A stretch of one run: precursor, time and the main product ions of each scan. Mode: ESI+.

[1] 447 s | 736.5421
57.0705 14
74.0969 100
383.1399 5
439.2020 10
495.2655 11
551.3259 8
607.3888 6

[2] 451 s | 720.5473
55.9869 4
57.0704 15
59.9293 4
74.0970 60
79.1097 4
88.8771 4
220.1602 16
280.8994 4
303.3304 4
423.2079 22
479.2026 4
479.2726 28
535.3332 100
591.3945 43
647.4535 24

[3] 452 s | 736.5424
57.0705 14
74.0970 100
383.1393 4
439.2010 9
495.2655 12
551.3274 7
607.3886 5

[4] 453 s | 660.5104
57.0705 16
74.0969 100
251.0463 13
307.1086 14
363.1710 22
419.2338 8

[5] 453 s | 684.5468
57.0705 17
74.0969 100
225.0246 11
280.1775 6
443.2685 16
499.3333 39
555.3951 55
611.4553 20

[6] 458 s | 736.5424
57.0705 14
74.0969 100
383.1396 7
439.2014 10
495.2653 19
551.3292 11
607.3897 7

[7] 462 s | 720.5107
50.9750 4
57.0705 15
73.9466 4
74.0969 100
126.1568 5
225.0281 8
252.9470 6
423.2064 17
437.0249 6
479.2739 30
529.5065 6
535.3290 23
591.3977 12
631.8131 6
647.4403 7
668.0812 7

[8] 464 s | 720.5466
57.0705 21
74.0969 100
88.0708 6
216.9501 4
222.7452 5
353.7178 4
423.2059 15
479.2714 40
509.9904 5
535.3323 89
591.3944 31
647.4552 7

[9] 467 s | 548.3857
52.8976 4
53.8879 4
57.0706 11
62.3275 4
74.0969 100
87.3174 4
102.1583 5
145.4551 4
203.2724 4
218.6120 16
218.6438 7
299.6097 5

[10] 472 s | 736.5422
57.0705 10
74.0969 100
327.0757 3
383.1392 7
439.2036 8
495.2659 11
551.3265 10
607.3868 6

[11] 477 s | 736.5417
57.0705 14
74.0969 100
226.9511 4
383.1395 5
439.2040 10
495.2634 12
551.3266 10
607.3869 5

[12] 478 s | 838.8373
90.9769 50
158.9639 48
225.0211 5
226.9255 4
226.9510 100
362.9271 18
430.9108 5

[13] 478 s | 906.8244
90.9770 49
158.9639 51
223.2579 5
226.9512 100
294.9376 5
362.9237 20
430.9127 7

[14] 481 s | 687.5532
57.0705 32
58.0736 4
74.0969 100
75.1003 11
149.0954 4
239.1070 3
333.1458 6
334.1520 5
389.2103 6
390.2128 9
409.3011 3
445.2745 3
446.2724 6

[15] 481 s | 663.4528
55.0284 3
57.0705 30
220.2320 8
327.0777 46
383.1400 54
439.1342 4
439.2024 66
495.1814 3
495.2649 100
551.3279 35
607.3873 7

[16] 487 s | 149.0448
73.0473 41
85.0762 15
86.0489 13
91.0578 100
93.0369 40
121.0285 54
121.0380 13
134.0197 14
149.0445 53

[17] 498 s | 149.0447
65.0389 19
73.0472 66
75.0266 34
91.0579 100
93.0367 57
113.9634 13
120.8839 13
121.0285 50
149.0447 53

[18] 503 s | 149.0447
65.0388 19
73.0471 40
75.0267 31
91.0577 100
93.0374 59
107.9059 21
115.9699 18
121.0286 53
121.0386 12
121.0639 11
131.0323 12
138.8489 13
149.0441 57

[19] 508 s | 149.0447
65.0389 12
73.0474 31
75.0266 28
90.9482 11
91.0578 100
93.0368 35
107.9065 13
115.9705 12
121.0288 44
131.0488 10
138.0194 11
138.9864 12
141.9590 10
149.0442 47

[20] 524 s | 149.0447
65.0391 11
71.9294 8
73.0472 36
75.0265 19
91.0578 100
93.0371 50
107.9061 10
115.9700 16
121.0284 42
121.0387 14
149.0441 43

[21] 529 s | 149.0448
73.0472 36
75.0265 14
91.0578 100
93.0372 43
107.9065 11
115.9700 21
121.0282 31
125.9149 8
143.9262 9
149.0443 39

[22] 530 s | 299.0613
55.9702 5
89.9653 4
91.0576 7
224.0432 9
268.9969 14
281.0518 7
283.0299 15
285.0283 35
299.0608 100

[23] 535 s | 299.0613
59.9919 5
73.0474 7
91.0574 11
132.9023 6
166.0214 6
221.0775 6
221.1103 9
252.8259 5
268.9972 8
283.0296 21
285.0277 29
295.8684 7
299.0614 100

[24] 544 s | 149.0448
65.0392 10
73.0472 39
75.0265 25
91.0577 100
93.0372 69
105.0752 9
115.9698 17
116.9659 12
121.0285 41
121.0384 9
149.0445 67

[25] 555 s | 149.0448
65.0392 15
73.0474 50
75.0267 31
91.0578 100
93.0372 45
102.9863 9
112.0637 9
115.9700 10
116.9663 9
121.0284 31
121.0388 10
137.1189 8
149.0449 71

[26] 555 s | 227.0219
59.8997 46
71.9190 42
102.9748 42
151.1642 46
181.0699 60
209.0608 100
221.9044 67
224.9939 52
225.0655 70

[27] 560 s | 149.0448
52.9524 8
65.0391 10
70.0096 10
73.0473 47
75.0266 32
91.0578 100
91.8855 9
93.0375 50
99.9388 8
107.9064 10
115.9704 16
121.0284 32
131.0324 8
149.0443 63

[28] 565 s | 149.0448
73.0471 37
75.0266 24
76.0236 7
91.0577 100
93.0370 46
115.9700 15
121.0283 25
149.0449 54

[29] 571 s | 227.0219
167.9931 26
209.0610 78
222.7876 54
227.0202 100

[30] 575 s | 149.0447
65.0390 13
73.0474 43
75.0267 33
75.9037 7
91.0577 100
93.0373 53
103.0549 8
107.9070 8
115.9698 13
116.9665 8
121.0287 38
121.0382 8
149.0444 50

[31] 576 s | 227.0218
86.0967 31
90.9769 27
209.0615 53
222.7916 45
227.0206 100

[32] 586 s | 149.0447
65.0390 10
73.0473 44
75.0266 36
81.1171 9
91.0578 100
93.0372 57
115.9696 13
121.0284 39
126.0343 11
149.0441 54

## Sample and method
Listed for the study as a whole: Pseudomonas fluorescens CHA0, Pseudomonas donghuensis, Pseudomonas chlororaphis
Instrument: Q Exactive HF
Preparation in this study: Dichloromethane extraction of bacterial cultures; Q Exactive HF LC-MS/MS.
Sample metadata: extract: dichloromethane
Data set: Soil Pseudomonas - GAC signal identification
